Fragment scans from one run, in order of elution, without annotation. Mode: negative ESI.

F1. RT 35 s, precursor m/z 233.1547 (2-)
#1 51.026 <26>
#2 55.317 <28>
#3 64.202 <26>
#4 70.386 <27>
#5 71.857 <28>
#6 75.584 <29>
#7 83.640 <31>
#8 91.633 <35>
#9 108.022 <26>
#10 141.002 <115>
#11 169.066 <42>
#12 204.310 <33>
#13 233.155 <999>

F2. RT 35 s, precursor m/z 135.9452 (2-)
#1 55.740 <62>
#2 61.441 <62>
#3 79.957 <74>
#4 80.965 <961>
#5 105.960 <370>
#6 107.702 <63>
#7 109.942 <991>
#8 135.945 <999>
#9 148.450 <62>
#10 154.760 <61>

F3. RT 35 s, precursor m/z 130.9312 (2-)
#1 53.110 <53>
#2 63.167 <56>
#3 68.859 <55>
#4 71.384 <52>
#5 82.956 <56>
#6 87.045 <65>
#7 102.258 <58>
#8 102.354 <64>
#9 109.931 <66>
#10 130.931 <999>
#11 140.464 <75>

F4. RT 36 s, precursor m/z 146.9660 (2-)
#1 61.988 <999>
#2 146.967 <20>

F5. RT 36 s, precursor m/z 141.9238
#1 53.002 <35>
#2 60.995 <39>
#3 99.926 <999>
#4 100.975 <52>
#5 109.934 <822>
#6 141.924 <374>

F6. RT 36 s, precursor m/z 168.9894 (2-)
#1 51.322 <79>
#2 67.166 <84>
#3 69.868 <77>
#4 80.252 <80>
#5 91.633 <101>
#6 99.354 <87>
#7 102.730 <97>
#8 128.480 <81>
#9 131.757 <91>
#10 134.865 <129>
#11 141.344 <93>
#12 151.868 <89>
#13 168.990 <999>
#14 171.600 <85>

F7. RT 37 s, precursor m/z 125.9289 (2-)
#1 79.416 <25>
#2 88.901 <27>
#3 99.965 <27>
#4 125.929 <999>

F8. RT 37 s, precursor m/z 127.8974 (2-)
#1 52.522 <16>
#2 55.371 <15>
#3 58.278 <17>
#4 66.988 <18>
#5 71.994 <17>
#6 86.012 <18>
#7 88.772 <16>
#8 111.307 <17>
#9 117.341 <19>
#10 120.801 <18>
#11 127.897 <999>
#12 130.398 <20>
#13 136.819 <18>
#14 138.009 <20>

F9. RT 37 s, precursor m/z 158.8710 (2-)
#1 58.006 <23>
#2 61.809 <27>
#3 64.864 <28>
#4 68.978 <24>
#5 77.755 <28>
#6 80.155 <27>
#7 101.596 <26>
#8 123.902 <999>
#9 127.314 <27>
#10 132.737 <27>
#11 158.871 <66>
#12 174.514 <27>
#13 177.635 <31>

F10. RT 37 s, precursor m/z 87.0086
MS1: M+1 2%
#1 51.995 <892>
#2 71.031 <889>
#3 72.835 <999>
#4 76.690 <918>
#5 77.620 <835>
#6 77.940 <795>
#7 78.677 <877>

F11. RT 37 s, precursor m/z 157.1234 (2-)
#1 51.228 <60>
#2 57.108 <58>
#3 61.056 <63>
#4 64.002 <64>
#5 74.532 <66>
#6 77.812 <65>
#7 86.550 <66>
#8 137.170 <68>
#9 157.123 <999>

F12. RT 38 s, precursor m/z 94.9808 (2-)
#1 51.991 <24>
#2 52.550 <20>
#3 55.320 <23>
#4 55.773 <25>
#5 59.757 <24>
#6 69.862 <22>
#7 76.970 <191>
#8 79.957 <235>
#9 94.981 <999>
#10 102.819 <23>

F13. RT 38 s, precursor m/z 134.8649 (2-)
#1 51.757 <28>
#2 52.404 <20>
#3 54.390 <26>
#4 60.545 <24>
#5 79.770 <27>
#6 82.291 <27>
#7 87.273 <23>
#8 100.335 <24>
#9 111.625 <24>
#10 134.866 <999>
#11 143.788 <36>
#12 145.769 <31>

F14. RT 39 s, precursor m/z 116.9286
#1 73.029 <7>
#2 99.926 <108>
#3 116.929 <999>

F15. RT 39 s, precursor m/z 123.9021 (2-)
#1 123.902 <999>

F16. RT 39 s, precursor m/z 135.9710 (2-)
#1 79.957 <6>
#2 80.965 <66>
#3 105.960 <25>
#4 109.942 <80>
#5 135.971 <999>
#6 154.856 <5>

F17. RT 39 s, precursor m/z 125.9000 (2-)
#1 59.117 <5>
#2 70.571 <5>
#3 73.532 <5>
#4 83.544 <6>
#5 91.634 <8>
#6 125.900 <999>
#7 139.594 <5>

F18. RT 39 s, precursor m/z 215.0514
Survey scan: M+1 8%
#1 57.067 <10>
#2 144.919 <11>
#3 155.042 <13>
#4 159.123 <11>
#5 191.934 <10>
#6 203.066 <10>
#7 215.052 <999>

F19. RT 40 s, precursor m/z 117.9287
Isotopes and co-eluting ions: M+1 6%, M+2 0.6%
#1 53.681 <10>
#2 67.579 <10>
#3 68.383 <11>
#4 71.841 <11>
#5 73.616 <14>
#6 75.015 <11>
#7 79.680 <10>
#8 98.475 <12>
#9 100.926 <117>
#10 106.313 <12>
#11 107.319 <12>
#12 117.929 <999>

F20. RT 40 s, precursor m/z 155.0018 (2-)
#1 50.527 <621>
#2 51.759 <669>
#3 51.780 <664>
#4 54.253 <652>
#5 56.232 <791>
#6 63.516 <924>
#7 72.068 <740>
#8 133.795 <999>
#9 144.462 <876>

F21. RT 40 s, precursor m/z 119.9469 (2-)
#1 55.518 <55>
#2 61.420 <43>
#3 61.988 <999>
#4 62.117 <44>
#5 72.840 <52>
#6 73.043 <43>
#7 73.400 <47>
#8 74.713 <42>
#9 75.094 <53>
#10 78.118 <49>
#11 79.957 <125>
#12 87.406 <45>
#13 122.186 <47>

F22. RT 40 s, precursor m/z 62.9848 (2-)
#1 62.985 <999>
#2 62.992 <311>

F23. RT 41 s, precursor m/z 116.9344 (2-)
#1 73.029 <33>
#2 99.926 <482>
#3 116.934 <999>

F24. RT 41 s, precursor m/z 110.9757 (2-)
#1 57.091 <7>
#2 62.722 <8>
#3 70.869 <8>
#4 74.642 <9>
#5 78.198 <8>
#6 79.957 <74>
#7 90.443 <9>
#8 95.952 <10>
#9 103.898 <9>
#10 110.976 <999>
#11 119.242 <10>
#12 127.219 <10>

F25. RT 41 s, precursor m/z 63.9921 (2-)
#1 63.992 <999>

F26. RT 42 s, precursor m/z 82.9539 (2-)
#1 54.059 <7>
#2 55.637 <7>
#3 61.147 <6>
#4 64.002 <7>
#5 66.041 <8>
#6 66.959 <21>
#7 70.799 <8>
#8 75.671 <7>
#9 78.743 <8>
#10 82.954 <999>
#11 84.597 <8>
#12 91.632 <9>
#13 96.626 <8>
#14 98.272 <8>

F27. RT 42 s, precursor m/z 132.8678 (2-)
#1 54.579 <13>
#2 55.370 <14>
#3 63.570 <15>
#4 63.802 <15>
#5 80.937 <15>
#6 94.828 <16>
#7 105.184 <16>
#8 113.229 <22>
#9 132.868 <999>

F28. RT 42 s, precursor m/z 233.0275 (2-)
#1 66.651 <39>
#2 67.316 <39>
#3 73.816 <42>
#4 80.117 <37>
#5 96.662 <48>
#6 97.100 <47>
#7 97.231 <47>
#8 108.022 <42>
#9 110.171 <41>
#10 117.205 <45>
#11 129.260 <44>
#12 136.165 <55>
#13 141.002 <72>
#14 233.028 <999>

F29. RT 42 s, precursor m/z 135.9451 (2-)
#1 61.400 <58>
#2 79.957 <65>
#3 80.965 <861>
#4 87.492 <64>
#5 91.223 <63>
#6 91.633 <289>
#7 105.961 <258>
#8 109.942 <858>
#9 121.511 <62>
#10 122.886 <59>
#11 135.945 <999>
#12 137.989 <70>
#13 139.285 <62>
#14 142.029 <59>

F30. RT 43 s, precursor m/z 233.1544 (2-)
#1 75.737 <31>
#2 87.632 <29>
#3 91.633 <33>
#4 108.022 <32>
#5 112.103 <29>
#6 117.867 <32>
#7 127.257 <31>
#8 141.002 <46>
#9 162.498 <30>
#10 190.154 <31>
#11 200.498 <30>
#12 212.903 <35>
#13 233.155 <999>
#14 251.863 <31>

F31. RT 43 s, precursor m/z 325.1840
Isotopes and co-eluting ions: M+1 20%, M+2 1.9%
#1 86.068 <48>
#2 188.871 <55>
#3 195.815 <48>
#4 201.015 <51>
#5 325.185 <999>

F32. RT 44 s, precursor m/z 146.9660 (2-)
#1 53.760 <28>
#2 58.602 <25>
#3 61.988 <999>
#4 64.930 <28>
#5 75.725 <29>
#6 76.710 <29>
#7 81.731 <31>
#8 109.665 <26>
#9 124.337 <28>
#10 129.487 <32>
#11 132.606 <29>
#12 145.117 <29>
#13 162.665 <30>
#14 168.648 <29>

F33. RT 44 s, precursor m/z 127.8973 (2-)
#1 55.481 <18>
#2 60.017 <17>
#3 61.801 <19>
#4 67.053 <19>
#5 75.008 <19>
#6 75.539 <23>
#7 118.487 <23>
#8 127.897 <999>
#9 140.800 <21>

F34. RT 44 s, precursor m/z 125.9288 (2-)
#1 50.968 <36>
#2 68.524 <37>
#3 73.133 <42>
#4 75.190 <37>
#5 77.071 <39>
#6 77.923 <43>
#7 91.633 <74>
#8 95.496 <42>
#9 104.766 <37>
#10 123.253 <45>
#11 125.929 <999>
#12 131.329 <43>
#13 131.568 <39>
#14 141.281 <38>

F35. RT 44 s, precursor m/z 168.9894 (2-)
#1 54.267 <135>
#2 55.350 <134>
#3 63.650 <148>
#4 63.667 <140>
#5 70.000 <141>
#6 76.275 <164>
#7 77.400 <132>
#8 83.969 <155>
#9 87.332 <135>
#10 117.080 <157>
#11 123.866 <185>
#12 166.873 <169>
#13 168.990 <999>
#14 170.793 <164>

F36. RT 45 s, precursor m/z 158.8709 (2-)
#1 52.694 <53>
#2 67.012 <45>
#3 67.799 <47>
#4 71.624 <44>
#5 78.611 <46>
#6 91.632 <68>
#7 108.539 <54>
#8 118.925 <44>
#9 123.902 <999>
#10 126.975 <53>
#11 143.322 <50>
#12 152.662 <53>
#13 164.971 <50>
#14 165.282 <61>

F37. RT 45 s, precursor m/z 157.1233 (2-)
#1 50.258 <79>
#2 56.559 <86>
#3 57.746 <81>
#4 62.354 <73>
#5 67.497 <85>
#6 75.785 <98>
#7 81.882 <83>
#8 88.707 <90>
#9 95.344 <92>
#10 109.041 <95>
#11 114.224 <99>
#12 157.124 <999>
#13 175.177 <108>

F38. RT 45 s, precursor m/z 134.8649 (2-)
#1 54.498 <28>
#2 57.052 <26>
#3 66.609 <27>
#4 68.935 <31>
#5 84.675 <27>
#6 91.047 <28>
#7 104.799 <34>
#8 116.463 <27>
#9 121.315 <30>
#10 132.535 <28>
#11 134.865 <999>
#12 138.980 <28>
#13 141.632 <28>
#14 154.523 <31>

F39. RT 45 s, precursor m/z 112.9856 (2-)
#1 50.165 <92>
#2 55.122 <109>
#3 68.995 <999>
#4 70.285 <107>
#5 81.656 <121>
#6 91.917 <118>
#7 99.742 <120>
#8 111.296 <126>
#9 116.100 <125>
#10 129.346 <111>

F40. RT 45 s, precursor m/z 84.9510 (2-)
#1 53.113 <23>
#2 54.680 <29>
#3 55.468 <26>
#4 56.093 <26>
#5 57.249 <25>
#6 61.857 <27>
#7 65.536 <25>
#8 68.946 <24>
#9 84.951 <999>
#10 91.633 <24>
#11 93.308 <26>

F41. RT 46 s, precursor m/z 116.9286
#1 99.926 <109>
#2 116.929 <999>

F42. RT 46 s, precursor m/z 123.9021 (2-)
#1 123.902 <999>

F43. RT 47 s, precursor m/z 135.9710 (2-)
#1 60.235 <6>
#2 62.424 <7>
#3 71.417 <6>
#4 79.957 <6>
#5 80.965 <51>
#6 91.633 <6>
#7 98.695 <7>
#8 105.246 <7>
#9 105.960 <29>
#10 109.942 <77>
#11 113.832 <6>
#12 127.326 <6>
#13 135.971 <999>
#14 142.912 <6>

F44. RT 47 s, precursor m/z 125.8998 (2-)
#1 62.689 <6>
#2 70.609 <6>
#3 71.996 <5>
#4 76.727 <6>
#5 77.165 <7>
#6 78.520 <6>
#7 84.029 <5>
#8 91.632 <7>
#9 100.960 <7>
#10 106.682 <6>
#11 125.900 <999>

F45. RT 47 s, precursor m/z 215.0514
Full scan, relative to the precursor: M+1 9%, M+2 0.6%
#1 54.822 <13>
#2 55.629 <13>
#3 66.784 <12>
#4 72.496 <12>
#5 73.924 <14>
#6 82.242 <14>
#7 91.633 <14>
#8 102.189 <16>
#9 105.617 <15>
#10 148.344 <16>
#11 160.789 <13>
#12 177.386 <13>
#13 185.322 <17>
#14 215.052 <999>

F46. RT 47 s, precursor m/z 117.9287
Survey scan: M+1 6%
#1 57.467 <15>
#2 60.424 <15>
#3 67.275 <16>
#4 69.915 <18>
#5 71.734 <17>
#6 72.432 <18>
#7 74.244 <18>
#8 77.516 <20>
#9 82.322 <19>
#10 84.345 <19>
#11 100.926 <50>
#12 117.929 <999>

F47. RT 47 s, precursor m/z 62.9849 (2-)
#1 62.985 <999>
#2 67.406 <5>

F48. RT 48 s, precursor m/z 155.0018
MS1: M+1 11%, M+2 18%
#1 59.013 <999>
#2 76.935 <404>
#3 85.004 <473>
#4 107.974 <487>

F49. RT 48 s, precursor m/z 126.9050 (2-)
#1 53.458 <16>
#2 53.799 <15>
#3 54.514 <16>
#4 59.605 <14>
#5 65.290 <16>
#6 74.643 <18>
#7 83.050 <27>
#8 104.315 <17>
#9 126.905 <999>
#10 134.255 <24>

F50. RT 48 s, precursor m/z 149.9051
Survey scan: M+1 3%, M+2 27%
#1 74.856 <22>
#2 77.780 <20>
#3 86.344 <23>
#4 95.651 <21>
#5 97.871 <22>
#6 105.955 <118>
#7 109.824 <22>
#8 114.936 <999>
#9 134.371 <25>

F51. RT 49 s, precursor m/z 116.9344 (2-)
#1 73.029 <18>
#2 99.926 <335>
#3 116.934 <999>

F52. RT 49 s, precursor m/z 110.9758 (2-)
#1 55.274 <6>
#2 57.077 <5>
#3 63.727 <6>
#4 74.585 <6>
#5 79.957 <96>
#6 80.965 <7>
#7 81.733 <6>
#8 87.863 <7>
#9 92.282 <7>
#10 95.952 <13>
#11 108.215 <6>
#12 110.976 <999>

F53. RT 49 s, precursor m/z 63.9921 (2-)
#1 63.962 <11>
#2 63.992 <999>

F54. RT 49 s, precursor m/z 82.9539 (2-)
#1 52.424 <5>
#2 66.959 <35>
#3 77.241 <5>
#4 77.433 <6>
#5 82.954 <999>
#6 86.468 <5>
#7 88.919 <6>
#8 91.633 <8>
#9 100.154 <5>

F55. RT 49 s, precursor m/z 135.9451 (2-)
#1 79.957 <89>
#2 80.965 <666>
#3 105.960 <222>
#4 109.942 <763>
#5 135.945 <999>

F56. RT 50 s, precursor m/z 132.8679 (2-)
#1 50.288 <30>
#2 52.113 <28>
#3 59.228 <35>
#4 62.433 <32>
#5 66.295 <29>
#6 76.948 <29>
#7 77.407 <31>
#8 79.143 <30>
#9 91.632 <66>
#10 91.635 <34>
#11 104.722 <31>
#12 111.070 <30>
#13 117.830 <29>
#14 132.868 <999>

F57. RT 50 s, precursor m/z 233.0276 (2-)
#1 58.564 <27>
#2 72.077 <29>
#3 94.437 <31>
#4 108.022 <49>
#5 111.666 <24>
#6 117.377 <24>
#7 141.002 <111>
#8 150.118 <26>
#9 156.936 <33>
#10 178.524 <29>
#11 196.858 <29>
#12 207.218 <29>
#13 233.028 <999>
#14 249.094 <29>

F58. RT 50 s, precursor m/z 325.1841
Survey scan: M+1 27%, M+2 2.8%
#1 54.063 <22>
#2 61.998 <24>
#3 62.002 <23>
#4 65.932 <21>
#5 82.113 <27>
#6 102.074 <22>
#7 148.838 <25>
#8 183.013 <34>
#9 189.791 <24>
#10 198.213 <28>
#11 199.837 <33>
#12 260.010 <37>
#13 294.781 <31>
#14 325.185 <999>

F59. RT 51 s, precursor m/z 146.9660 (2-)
#1 61.988 <999>

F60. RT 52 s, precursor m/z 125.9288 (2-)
#1 125.900 <999>
#2 125.929 <203>

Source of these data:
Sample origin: Mus musculus
Mass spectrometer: Thermo Exactive Plus Orbitrap
Study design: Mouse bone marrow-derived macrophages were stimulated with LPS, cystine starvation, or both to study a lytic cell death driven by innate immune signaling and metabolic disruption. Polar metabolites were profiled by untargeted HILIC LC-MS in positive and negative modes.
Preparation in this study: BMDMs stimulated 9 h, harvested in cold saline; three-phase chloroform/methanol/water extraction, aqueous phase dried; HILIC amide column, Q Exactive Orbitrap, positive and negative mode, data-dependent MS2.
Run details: material: bone marrow-derived macrophages; time: 9 h; method: HILIC, negative mode; treatment: medium control (no LPS, complete medium); genotype: wild type
Title: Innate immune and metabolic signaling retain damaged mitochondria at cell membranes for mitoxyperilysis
